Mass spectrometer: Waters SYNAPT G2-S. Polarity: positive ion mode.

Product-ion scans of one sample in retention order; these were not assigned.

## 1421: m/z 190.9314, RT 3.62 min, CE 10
MZ: 78.6861, 132.9033, 157.7060
INTENSITY: 93, 100, 100

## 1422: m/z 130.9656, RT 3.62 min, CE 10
MZ: 59.4922, 60.8415, 64.9644, 81.3170, 102.9463, 120.1222
INTENSITY: 100, 35, 33, 33, 35, 35

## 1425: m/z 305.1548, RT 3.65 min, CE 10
MZ: 70.0688, 100.9914, 119.0501, 130.0818, 143.1162, 147.0445, 161.1224, 161.1302, 217.9617, 244.1207
INTENSITY: 31, 21, 36, 51, 28, 100, 72, 22, 35, 21

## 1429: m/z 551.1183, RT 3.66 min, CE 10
MZ: 135.0438, 163.0374, 163.0443, 213.0063, 218.9960, 375.0752, 393.0456, 393.3495, 440.1671, 551.1161
INTENSITY: 39, 100, 39, 46, 34, 56, 51, 31, 36, 32

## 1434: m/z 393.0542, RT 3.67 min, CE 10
MZ: 151.0076, 163.0364, 164.0394, 218.9914, 277.0000, 313.0464, 327.0397, 338.1043, 374.0090, 393.0502
INTENSITY: 26, 100, 36, 19, 44, 20, 21, 21, 32, 83

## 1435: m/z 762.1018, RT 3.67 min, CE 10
MZ: 163.0361, 242.9940, 302.9919, 347.0431, 364.0066, 379.9957, 390.0079, 409.0114, 457.0757, 762.0964
INTENSITY: 27, 26, 32, 30, 35, 24, 36, 33, 37, 100

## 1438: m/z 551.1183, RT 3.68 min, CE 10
MZ: 117.0294, 163.0338, 163.0381, 164.0461, 169.0146, 316.8964, 375.0323, 375.0778, 393.0463, 551.1191
INTENSITY: 12, 26, 100, 16, 13, 11, 12, 27, 33, 22

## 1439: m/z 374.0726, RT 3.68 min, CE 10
MZ: 110.0246, 124.9895, 163.0400, 164.0416, 215.0502, 238.2199, 313.0350, 331.0750, 337.9112, 359.0667
INTENSITY: 35, 26, 59, 26, 86, 28, 30, 34, 33, 100

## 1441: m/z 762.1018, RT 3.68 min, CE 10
MZ: 243.9802, 333.0199, 345.0268, 408.0009, 410.0220, 411.9861, 446.7610, 495.0594, 536.0604, 762.0921
INTENSITY: 47, 59, 59, 57, 61, 53, 100, 47, 57, 49

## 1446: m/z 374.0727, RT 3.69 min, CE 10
MZ: 163.0371, 213.0030, 216.0526, 272.8414, 283.9390, 305.1361, 316.1432, 326.2437, 331.7610, 359.0677
INTENSITY: 100, 39, 59, 80, 53, 33, 71, 55, 31, 57

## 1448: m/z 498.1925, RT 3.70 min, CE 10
MZ: 72.9666, 109.0278, 117.0321, 142.0856, 145.0277, 177.0531, 178.9767, 222.1078, 427.4530, 498.1979
INTENSITY: 19, 48, 28, 39, 100, 37, 41, 24, 40, 23

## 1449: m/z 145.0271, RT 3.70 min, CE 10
MZ: 133.7882
INTENSITY: 100

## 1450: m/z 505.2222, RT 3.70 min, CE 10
MZ: 161.9023, 215.0492, 317.0832, 335.0962, 346.1252, 356.9695, 373.1817, 409.8142, 490.0571, 505.2235
INTENSITY: 5, 6, 5, 24, 16, 5, 4, 6, 4, 100

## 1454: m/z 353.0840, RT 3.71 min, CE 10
MZ: 83.0495, 89.0353, 123.0457, 133.0257, 139.0343, 150.0305, 163.0374, 166.0201, 180.0336, 279.2469
INTENSITY: 58, 26, 54, 43, 39, 100, 33, 57, 52, 26

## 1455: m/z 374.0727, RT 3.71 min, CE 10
MZ: 72.9411, 137.0560, 197.0421, 228.0335, 237.0351, 317.0591, 325.2649
INTENSITY: 43, 43, 86, 49, 49, 100, 40

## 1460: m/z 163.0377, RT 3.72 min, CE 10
MZ: 66.9201, 77.0380, 85.0160, 117.0313, 118.0363, 135.0430, 145.0272, 163.0415
INTENSITY: 32, 60, 52, 90, 44, 32, 32, 100

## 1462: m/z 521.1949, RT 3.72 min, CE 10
MZ: 171.8587, 440.9701, 460.4272, 461.9667, 497.8966, 521.1981
INTENSITY: 6, 11, 7, 14, 6, 100

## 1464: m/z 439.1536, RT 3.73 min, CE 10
MZ: 91.9276, 198.9372, 220.9938, 230.9720, 259.0712, 335.9305, 381.8021, 391.8776, 414.7099, 439.1525
INTENSITY: 28, 43, 55, 38, 52, 59, 52, 100, 81, 60

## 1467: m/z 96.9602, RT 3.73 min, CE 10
MZ: 68.4809
INTENSITY: 100

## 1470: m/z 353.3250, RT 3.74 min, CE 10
MZ: 94.9570, 100.0734, 123.0448, 129.1364, 163.0361, 179.0309, 193.8685, 208.1659, 336.3005, 353.3252
INTENSITY: 16, 16, 19, 17, 29, 34, 41, 26, 23, 100

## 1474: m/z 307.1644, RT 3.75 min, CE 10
MZ: 90.0407, 117.0347, 119.0502, 147.0446, 161.1254, 177.0518, 248.1300, 267.8669, 268.9105, 291.1529
INTENSITY: 51, 22, 39, 27, 28, 100, 39, 48, 25, 29

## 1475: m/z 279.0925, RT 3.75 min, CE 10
MZ: 64.0692, 65.9048, 113.8676, 150.1445, 171.0318, 201.0425, 202.0439, 220.0307, 237.2665, 279.0949
INTENSITY: 25, 70, 48, 25, 38, 100, 29, 50, 27, 69

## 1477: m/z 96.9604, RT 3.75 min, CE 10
MZ: 53.2369, 57.9964
INTENSITY: 100, 54

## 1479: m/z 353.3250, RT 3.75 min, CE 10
MZ: 72.0801, 91.0542, 112.1114, 161.0193, 179.0355, 208.1721, 279.2370, 279.2484, 353.3207, 353.3279
INTENSITY: 34, 19, 23, 25, 23, 18, 23, 21, 86, 100

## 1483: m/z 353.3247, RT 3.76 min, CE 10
MZ: 61.0920, 134.0335, 151.0376, 161.0221, 173.0659, 180.0340, 208.1690, 209.1690, 317.1104, 353.3275
INTENSITY: 10, 18, 15, 15, 27, 20, 29, 12, 26, 100

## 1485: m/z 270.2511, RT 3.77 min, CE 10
MZ: 74.9059, 109.0627, 125.0944, 156.1919, 173.9569, 182.1507, 183.1557, 196.2186, 208.0381, 209.8804
INTENSITY: 14, 16, 21, 13, 14, 100, 24, 13, 13, 25

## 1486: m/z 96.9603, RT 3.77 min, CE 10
MZ: 89.8086, 93.5624
INTENSITY: 94, 100

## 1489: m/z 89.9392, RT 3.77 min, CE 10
MZ: 56.8702, 68.6583, 73.4644, 78.4730
INTENSITY: 94, 94, 94, 100

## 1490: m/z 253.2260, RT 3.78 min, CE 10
MZ: 132.8973, 149.9089, 182.1514, 183.8701, 184.1662, 214.2601
INTENSITY: 62, 86, 59, 66, 100, 52

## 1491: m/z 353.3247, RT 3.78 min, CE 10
MZ: 129.1414, 179.0369, 189.8282, 189.8453, 208.0398, 272.0032, 279.2391, 280.2480, 335.3131, 353.3243
INTENSITY: 21, 17, 16, 20, 19, 15, 35, 18, 20, 100

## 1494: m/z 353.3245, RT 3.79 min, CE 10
MZ: 129.1375, 143.0551, 203.0505, 208.1697, 242.2979, 279.2390, 281.2498, 297.8349, 336.2140, 353.3243
INTENSITY: 9, 11, 10, 25, 11, 10, 9, 11, 14, 100

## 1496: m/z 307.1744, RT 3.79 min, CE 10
MZ: 89.0362, 104.9341, 117.0320, 119.0487, 130.0906, 172.8714, 177.0516, 227.8848, 289.0074, 307.1726
INTENSITY: 39, 45, 65, 100, 61, 67, 59, 78, 41, 77

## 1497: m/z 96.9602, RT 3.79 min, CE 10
MZ: 71.2325, 78.3921
INTENSITY: 93, 100

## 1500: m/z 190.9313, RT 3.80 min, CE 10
MZ: 66.9078, 100.0628, 128.0411, 131.8639
INTENSITY: 100, 100, 93, 93

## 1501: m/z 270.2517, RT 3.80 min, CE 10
MZ: 147.9812, 158.8905, 176.9205, 184.8591, 189.1682, 199.1808, 218.8116, 270.2489
INTENSITY: 37, 100, 65, 30, 33, 50, 33, 39

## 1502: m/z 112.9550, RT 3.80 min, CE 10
MZ: 73.3873, 76.8246, 84.0845
INTENSITY: 100, 93, 93

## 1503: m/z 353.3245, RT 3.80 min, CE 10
MZ: 95.0468, 111.0451, 125.0944, 163.0363, 248.0625, 279.2414, 300.0303, 314.8229, 315.0938, 353.3254
INTENSITY: 51, 100, 57, 53, 38, 36, 36, 36, 32, 91

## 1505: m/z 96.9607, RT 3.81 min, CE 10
MZ: 72.2209, 77.8528, 78.0252, 84.0198, 90.9975
INTENSITY: 74, 74, 80, 85, 100

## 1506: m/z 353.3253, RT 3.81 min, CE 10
MZ: 106.8636, 108.0630, 112.1113, 113.1136, 181.2224, 225.8502, 231.0028, 279.2369, 314.2101, 333.8100
INTENSITY: 55, 35, 55, 55, 57, 47, 55, 39, 100, 51

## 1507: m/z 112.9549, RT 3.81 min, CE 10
MZ: 59.7537, 63.8329, 68.5391, 79.9841, 82.1739, 86.1511, 108.1049
INTENSITY: 88, 100, 94, 94, 94, 88, 94

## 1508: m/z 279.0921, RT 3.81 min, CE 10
MZ: 95.0037, 128.0656, 133.9121, 143.1661, 158.1262, 191.0525, 195.9095, 201.0446, 202.0522, 279.0889
INTENSITY: 18, 23, 18, 10, 10, 10, 22, 100, 13, 81

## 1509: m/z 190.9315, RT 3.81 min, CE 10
MZ: 52.6561, 65.6731, 68.8391, 87.8505, 95.5939, 103.8619, 115.3580, 132.7964, 135.3672, 143.0457
INTENSITY: 68, 69, 69, 69, 69, 69, 100, 69, 69, 74

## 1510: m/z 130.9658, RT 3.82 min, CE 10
MZ: 63.3506, 85.2306, 110.6615, 111.2048, 127.8140
INTENSITY: 40, 40, 51, 100, 43

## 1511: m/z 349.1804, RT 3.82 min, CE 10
MZ: 58.0788, 66.9076, 70.9549, 105.0315, 106.0294, 179.0360, 206.8303, 233.0296, 246.8775, 349.1817
INTENSITY: 26, 26, 28, 69, 26, 100, 35, 35, 35, 30

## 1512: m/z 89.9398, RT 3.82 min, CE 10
MZ: 61.9005, 68.7525, 69.0024, 80.5347
INTENSITY: 100, 47, 33, 31

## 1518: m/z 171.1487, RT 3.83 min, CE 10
MZ: 71.9284, 73.0917, 84.9128, 91.9472, 99.9072, 117.0566, 130.9682
INTENSITY: 53, 37, 35, 35, 35, 81, 100

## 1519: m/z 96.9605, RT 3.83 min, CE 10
MZ: 65.1210, 65.7457, 70.0469, 74.5700
INTENSITY: 94, 93, 94, 100

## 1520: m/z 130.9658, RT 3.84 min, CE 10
MZ: 59.4099, 74.1459, 94.1515, 102.2317, 106.4349, 107.0471, 115.0315, 117.0979
INTENSITY: 56, 63, 52, 52, 56, 100, 56, 52

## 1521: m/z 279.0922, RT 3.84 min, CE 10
MZ: 118.9498, 168.8366, 171.8646, 183.0334, 201.0459, 203.0455, 210.1221, 220.9271, 255.9564, 279.0896
INTENSITY: 23, 23, 81, 58, 100, 29, 35, 35, 24, 60

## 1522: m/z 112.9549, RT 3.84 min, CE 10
MZ: 50.9950, 88.2001, 94.7387
INTENSITY: 58, 100, 58

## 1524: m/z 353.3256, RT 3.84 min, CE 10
MZ: 112.1096, 129.1377, 133.0258, 137.0254, 145.0292, 147.0433, 208.1669, 274.7134, 279.2372, 353.3265
INTENSITY: 9, 23, 7, 9, 14, 10, 12, 10, 16, 100

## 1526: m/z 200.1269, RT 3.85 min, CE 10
MZ: 73.4356, 75.9001, 82.3193, 84.3020, 104.1613, 115.4988, 172.1270, 177.7791, 200.1291
INTENSITY: 25, 20, 19, 25, 31, 32, 41, 19, 100

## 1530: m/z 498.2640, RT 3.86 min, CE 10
MZ: 135.0753, 197.1257, 290.1445, 340.7333, 345.3353, 354.7878, 413.7623, 438.4597, 486.0951, 498.2574
INTENSITY: 35, 35, 35, 27, 25, 42, 33, 40, 25, 100

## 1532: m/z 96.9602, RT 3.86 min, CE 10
MZ: 76.0260
INTENSITY: 100

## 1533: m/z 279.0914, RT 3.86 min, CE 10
MZ: 68.9637, 84.9585, 167.9230, 178.8994, 209.1732, 241.7697, 279.0917
INTENSITY: 26, 81, 53, 43, 100, 28, 53

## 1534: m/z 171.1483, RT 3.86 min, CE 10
MZ: 71.9301, 72.9358, 84.9434, 89.9050, 89.9394, 112.9534, 113.9586, 168.9662
INTENSITY: 48, 35, 35, 38, 44, 50, 100, 38

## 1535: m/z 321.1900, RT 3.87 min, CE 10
MZ: 66.9305, 84.9028, 145.0285, 146.0307, 161.9042, 177.0572, 191.0845, 244.8048, 248.1278, 321.1875
INTENSITY: 33, 33, 62, 51, 33, 66, 44, 38, 98, 100

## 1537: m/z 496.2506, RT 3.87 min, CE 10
MZ: 84.0804, 84.0855, 144.1036, 151.0732, 270.1323, 288.1418, 288.1487, 289.1440, 314.0126, 496.2503
INTENSITY: 10, 2, 3, 6, 3, 6, 10, 2, 2, 100

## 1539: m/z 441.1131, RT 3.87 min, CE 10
MZ: 56.9650, 151.9084, 185.0415, 238.8861, 258.8948, 267.3164, 317.0794, 338.0797, 423.1187, 441.1093
INTENSITY: 6, 8, 8, 15, 7, 6, 15, 9, 12, 100

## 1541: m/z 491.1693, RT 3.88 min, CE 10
MZ: 91.0538, 189.0184, 270.1278, 295.8013, 296.8688, 320.0362, 395.0655, 438.7535, 476.1345, 491.1705
INTENSITY: 17, 12, 16, 16, 18, 12, 15, 17, 13, 100

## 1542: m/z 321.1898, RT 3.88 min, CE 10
MZ: 78.0245, 145.0285, 194.0542, 202.8257, 247.1451, 321.1941
INTENSITY: 86, 100, 67, 95, 100, 100

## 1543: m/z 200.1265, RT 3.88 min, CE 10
MZ: 67.1226, 67.6389, 97.0296, 109.1713, 120.3064, 122.6112, 187.8784
INTENSITY: 46, 43, 100, 55, 43, 46, 43

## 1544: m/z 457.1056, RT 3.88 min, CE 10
MZ: 94.9577, 187.9899, 246.8809, 270.0197, 290.0258, 328.0343, 333.9370, 335.9376, 414.7408, 457.1048
INTENSITY: 36, 17, 17, 42, 36, 23, 21, 18, 33, 100

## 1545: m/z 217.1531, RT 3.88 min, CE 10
MZ: 65.0684, 106.8670, 110.9758, 136.9193, 136.9318, 144.9407, 177.0510, 181.9463, 200.1266, 203.9403
INTENSITY: 42, 33, 77, 91, 95, 35, 100, 35, 86, 37

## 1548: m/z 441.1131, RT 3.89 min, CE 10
MZ: 181.9320, 309.0918, 343.1239, 371.2433, 386.0051, 394.3673, 401.8344, 423.2013, 425.1668, 441.1151
INTENSITY: 12, 25, 15, 15, 15, 29, 13, 13, 22, 100

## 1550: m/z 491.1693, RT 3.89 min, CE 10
MZ: 74.0759, 180.9589, 245.0595, 246.9737, 287.1039, 297.9543, 302.8221, 311.0406, 407.0020, 491.1700
INTENSITY: 3, 8, 8, 5, 5, 4, 8, 4, 6, 100

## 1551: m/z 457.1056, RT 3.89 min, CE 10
MZ: 157.9639, 237.9895, 252.9822, 264.0187, 275.9901, 306.0187, 307.0220, 326.9243, 330.0036, 457.1066
INTENSITY: 9, 14, 21, 10, 18, 12, 23, 9, 12, 100

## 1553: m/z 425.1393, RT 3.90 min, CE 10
MZ: 70.0633, 216.9554, 234.1449, 284.7919, 285.0596, 321.0807, 333.2969, 354.4102, 407.3767, 425.1399
INTENSITY: 1, 2, 2, 2, 2, 3, 1, 1, 2, 100

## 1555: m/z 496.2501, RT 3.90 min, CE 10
MZ: 186.1086, 242.0524, 246.1334, 282.2073, 288.1432, 335.9005, 390.9865, 440.1260, 479.2497, 496.2525
INTENSITY: 5, 6, 4, 7, 23, 8, 14, 12, 7, 100

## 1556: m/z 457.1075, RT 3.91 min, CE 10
MZ: 84.9222, 148.9472, 180.9606, 293.1863, 307.0240, 326.8001, 371.1681, 390.3802, 402.2886, 457.1083
INTENSITY: 35, 42, 45, 35, 100, 92, 48, 38, 38, 40

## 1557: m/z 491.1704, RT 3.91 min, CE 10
MZ: 60.0595, 204.0331, 233.0048, 245.0607, 263.0004, 280.7986, 313.9707, 324.9292, 355.9794, 491.1687
INTENSITY: 8, 8, 7, 12, 7, 12, 7, 7, 8, 100

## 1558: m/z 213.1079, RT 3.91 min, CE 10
MZ: 50.0212, 55.9347, 69.0608, 113.9638, 123.9687, 158.8029, 171.1507, 199.1307, 200.1283, 213.1058
INTENSITY: 32, 51, 32, 53, 100, 34, 32, 49, 40, 72

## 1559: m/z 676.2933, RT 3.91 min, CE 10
MZ: 70.0761, 71.9654, 177.0516, 212.0950, 331.6613, 353.7015, 523.9272, 586.1072, 636.0699, 676.2866
INTENSITY: 15, 15, 35, 29, 18, 24, 25, 33, 31, 100

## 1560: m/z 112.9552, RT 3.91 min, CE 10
MZ: 73.3405, 75.6039, 93.7347
INTENSITY: 40, 34, 100

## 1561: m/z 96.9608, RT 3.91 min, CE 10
MZ: 55.0134, 62.9459, 68.3872, 69.0427, 71.4272, 81.2694
INTENSITY: 85, 100, 91, 85, 97, 90

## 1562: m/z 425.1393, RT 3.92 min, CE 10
MZ: 51.9688, 112.1137, 187.0063, 226.2141, 264.9372, 293.0976, 317.0624, 338.8441, 391.3537, 425.1349
INTENSITY: 8, 9, 12, 8, 12, 13, 10, 16, 20, 100

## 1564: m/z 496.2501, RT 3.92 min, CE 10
MZ: 170.8745, 235.9761, 313.1688, 330.9493, 394.4027, 416.9960, 478.2760, 496.2562
INTENSITY: 22, 20, 40, 17, 18, 17, 29, 100

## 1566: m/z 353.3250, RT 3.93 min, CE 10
MZ: 112.1137, 129.0543, 129.1369, 172.8648, 203.2216, 208.1685, 262.2184, 282.9494, 290.9509, 353.3276
INTENSITY: 30, 25, 48, 21, 29, 22, 24, 27, 19, 100

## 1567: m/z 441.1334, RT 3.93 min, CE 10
MZ: 236.8500, 271.2074, 285.8977, 296.0269, 322.3626, 381.7664, 381.8405, 411.9511, 441.1295, 441.1388
INTENSITY: 11, 16, 8, 24, 8, 7, 8, 12, 100, 59

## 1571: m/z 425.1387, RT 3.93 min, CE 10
MZ: 113.1546, 177.0295, 186.9645, 288.3382, 291.9747, 340.9464, 374.3900, 398.0140, 403.7067, 425.1446
INTENSITY: 38, 33, 71, 33, 36, 36, 38, 33, 33, 100

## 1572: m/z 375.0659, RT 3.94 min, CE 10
MZ: 126.9466, 215.0487, 287.8542, 293.7929, 329.0588, 357.0570, 359.4180, 359.9485, 375.0616, 375.0705
INTENSITY: 27, 18, 16, 15, 100, 15, 32, 23, 89, 26

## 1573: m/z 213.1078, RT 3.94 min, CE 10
MZ: 73.9594, 78.0033, 132.8983, 213.1042
INTENSITY: 32, 32, 34, 100

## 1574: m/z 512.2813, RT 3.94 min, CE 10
MZ: 69.0329, 84.0796, 228.1205, 246.1326, 252.1171, 257.0124, 288.1398, 317.0715, 442.7157, 512.2806
INTENSITY: 4, 4, 4, 8, 6, 5, 24, 3, 3, 100

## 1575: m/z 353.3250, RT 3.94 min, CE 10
MZ: 91.0547, 106.0406, 123.0446, 129.0583, 135.1136, 139.0410, 165.0655, 193.0602, 353.3203, 353.3288
INTENSITY: 37, 54, 34, 39, 42, 49, 81, 49, 40, 100

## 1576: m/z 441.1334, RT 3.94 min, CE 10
MZ: 77.9728, 144.0805, 163.0365, 170.0562, 196.0039, 206.1496, 270.9950, 333.8831, 370.9822, 441.1381
INTENSITY: 23, 23, 29, 26, 23, 29, 31, 45, 40, 100

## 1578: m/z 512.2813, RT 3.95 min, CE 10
MZ: 165.0914, 166.0931, 288.1410, 302.0460, 305.0311, 306.8861, 318.0646, 394.6848, 456.1646, 512.2824
INTENSITY: 4, 7, 17, 6, 4, 7, 4, 4, 8, 100

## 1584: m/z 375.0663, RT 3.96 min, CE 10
MZ: 153.0205, 274.9106, 314.8050, 325.3608, 329.0541, 355.6710, 359.4109, 375.0633
INTENSITY: 19, 14, 14, 15, 33, 17, 19, 100

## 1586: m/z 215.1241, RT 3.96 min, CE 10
MZ: 155.8289, 163.0368, 215.1241
INTENSITY: 12, 41, 100

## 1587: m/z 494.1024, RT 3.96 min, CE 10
MZ: 151.0833, 215.0017, 233.0072, 249.0384, 249.0459, 317.0582, 321.0373, 321.8802, 416.1342, 475.1208
INTENSITY: 84, 78, 33, 45, 51, 100, 33, 41, 29, 42

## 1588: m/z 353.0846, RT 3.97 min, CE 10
MZ: 83.0507, 99.0648, 111.0448, 122.0371, 152.0489, 210.1856, 254.8584, 281.2612, 296.0899, 326.0210
INTENSITY: 69, 39, 23, 24, 26, 100, 30, 51, 21, 21

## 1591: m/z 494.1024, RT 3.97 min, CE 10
MZ: 163.0361, 199.0070, 200.9861, 201.0572, 316.9363, 318.0693, 330.9312, 356.8292, 388.7686, 494.1026
INTENSITY: 46, 37, 57, 72, 61, 65, 48, 63, 57, 100

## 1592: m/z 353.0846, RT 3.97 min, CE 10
MZ: 91.1247, 112.1087, 192.8923, 208.8506, 210.1873, 222.0902, 235.0219, 264.2337, 271.8080, 281.2572
INTENSITY: 50, 100, 62, 72, 100, 75, 91, 59, 47, 69

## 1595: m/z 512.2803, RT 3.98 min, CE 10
MZ: 63.9784, 84.0798, 103.9136, 163.1121, 288.1436, 317.0620, 360.9236, 382.8032, 386.8965, 512.2776
INTENSITY: 11, 19, 5, 6, 8, 8, 6, 6, 9, 100

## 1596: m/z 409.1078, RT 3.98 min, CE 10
MZ: 107.9871, 127.8721, 178.9115, 196.1004, 247.0587, 314.9824, 319.6757, 337.3611, 345.9342, 409.1092
INTENSITY: 3, 4, 5, 4, 12, 4, 3, 4, 8, 100

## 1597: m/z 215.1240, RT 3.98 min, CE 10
MZ: 70.9025, 110.9730, 128.0596, 200.1283, 215.1256
INTENSITY: 22, 25, 28, 28, 100

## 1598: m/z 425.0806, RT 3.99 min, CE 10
MZ: 147.0409, 233.9577, 236.7796, 305.1095, 306.6808, 342.0060, 362.7322, 374.1762, 385.4148, 425.0810
INTENSITY: 62, 60, 69, 74, 88, 60, 55, 36, 88, 100

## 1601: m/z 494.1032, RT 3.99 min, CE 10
MZ: 127.9929, 193.0355, 230.0531, 270.7719, 288.1353, 288.1426, 293.0329, 317.0608, 406.0626, 431.9811
INTENSITY: 46, 66, 50, 45, 61, 49, 71, 55, 76, 100

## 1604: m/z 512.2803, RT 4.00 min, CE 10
MZ: 84.0795, 118.1257, 145.0291, 170.7974, 288.1408, 288.9420, 289.1404, 317.0723, 353.9617, 495.1106
INTENSITY: 37, 18, 36, 19, 65, 18, 24, 45, 100, 23

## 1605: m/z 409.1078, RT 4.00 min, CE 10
MZ: 127.8560, 137.0562, 271.1767, 367.8235, 370.0688, 409.1078
INTENSITY: 10, 16, 10, 31, 24, 100

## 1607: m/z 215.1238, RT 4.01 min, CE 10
MZ: 55.9330, 61.0223, 71.9305, 112.9553, 136.9216, 136.9306, 138.1742, 177.9475, 200.1257, 215.1234
INTENSITY: 9, 9, 10, 10, 40, 9, 19, 18, 15, 100
